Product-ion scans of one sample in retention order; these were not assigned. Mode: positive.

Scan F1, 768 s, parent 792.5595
135.1160	9
145.1472	6
149.1341	6
155.0097	8
184.0736	48
185.0756	9
198.9816	5
265.2535	10
267.2676	7
337.2845	5
339.2892	6
340.2886	7
352.2787	7
353.2826	5
354.3029	6
421.2642	5
604.5286	8
605.5470	100
605.6390	7
606.5494	48
607.5461	15
651.5345	6

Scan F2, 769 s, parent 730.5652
95.0855	5
107.0843	5
109.0999	6
167.0760	6
184.0735	100
275.2631	7
294.3103	11
309.0976	6
309.3111	6
337.2701	14
339.2857	40
340.2931	15
341.2799	5
392.2873	9
427.7160	6
429.4671	6
444.9805	6
552.6432	7
576.4558	6
577.5553	6
589.5512	9
592.5941	9

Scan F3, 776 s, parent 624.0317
477.9889	4
540.0034	13
622.0286	100

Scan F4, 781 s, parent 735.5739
184.0720	100
185.0737	11
537.8467	4
578.4978	4
592.5568	6
735.5706	6

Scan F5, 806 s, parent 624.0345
477.9873	5
540.0051	13
558.0159	6
622.0280	100

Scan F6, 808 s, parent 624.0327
475.9948	4
477.9897	5
540.0045	15
558.0159	5
622.0280	100

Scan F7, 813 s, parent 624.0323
477.9876	5
540.0051	12
558.0142	4
622.0284	100

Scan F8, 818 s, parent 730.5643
123.1142	11
135.1218	11
155.1395	11
175.1513	15
184.0729	100
245.2282	11
264.2381	11
274.9263	10
294.3139	13
306.2809	11
307.3054	13
308.2909	13
330.0250	11
337.2751	25
339.2895	75
340.2968	20
392.2991	11
587.5419	12
589.5383	12
590.5630	21
591.6110	12
727.4670	15

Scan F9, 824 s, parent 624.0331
477.9891	5
540.0056	15
558.0156	4
622.0288	100

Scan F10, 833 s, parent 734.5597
125.0007	8
184.0403	7
184.0728	100
184.8863	15
185.0763	7
190.9070	15
338.2929	7
339.2874	13
340.2908	8
368.3116	7
369.3665	9
399.0557	9
497.3318	9
508.6773	6
509.2970	10
563.5560	8
590.4547	7
591.5552	7
592.5309	9
592.5526	16
609.1219	6
731.5447	7

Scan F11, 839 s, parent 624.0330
477.9887	5
540.0046	13
622.0281	100

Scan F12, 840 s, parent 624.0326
477.9882	5
540.0054	14
558.0140	5
622.0283	100

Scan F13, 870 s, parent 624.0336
393.9697	5
477.9893	7
540.0038	15
558.0143	5
622.0284	100

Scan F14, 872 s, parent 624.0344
393.9708	5
475.9951	4
477.9901	8
540.0063	14
558.0140	4
622.0298	100

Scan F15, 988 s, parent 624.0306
477.9893	5
540.0056	12
558.0176	4
622.0283	100

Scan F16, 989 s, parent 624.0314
477.9875	5
540.0057	13
558.0153	4
622.0280	100

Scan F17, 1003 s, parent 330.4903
128.8713	24
156.8656	22
162.8797	22
172.8623	96
173.8610	22
174.8987	20
186.8593	25
190.8721	100
191.8728	20
200.8668	56
201.8587	22
202.8721	67
204.8859	21
208.8815	85
218.8647	67
226.8930	56
236.8763	20
244.8654	26
246.8622	77
254.8936	26
264.8730	55
282.8808	49

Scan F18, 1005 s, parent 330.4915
128.8654	24
156.8682	28
156.8904	23
172.8594	100
174.9063	20
179.8785	18
186.8582	18
186.8775	18
190.8727	55
197.8916	17
200.8663	77
201.8672	23
202.8698	21
204.8875	25
208.8821	86
209.8839	22
218.8685	47
219.8674	18
226.8938	54
246.8592	38
248.8637	23
264.8693	21

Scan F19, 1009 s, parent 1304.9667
296.8552	9
389.0203	10
602.0180	8
603.0106	12
622.0218	11
622.0646	12
623.0207	12
683.9505	28
685.9368	12
701.9578	100
702.9544	12
702.9832	17
703.9586	55
711.9507	25
712.9441	12
713.9375	12
728.9639	8
781.4942	9
865.0328	8
872.1946	10
1077.3770	10
1304.9758	22

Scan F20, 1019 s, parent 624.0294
477.9875	5
540.0038	11
622.0281	100

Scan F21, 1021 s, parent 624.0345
477.9905	5
540.0074	11
558.0186	4
622.0320	100

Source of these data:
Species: Homo sapiens
Instrument: maXis
Sample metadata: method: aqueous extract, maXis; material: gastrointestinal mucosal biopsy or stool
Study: Human dataset
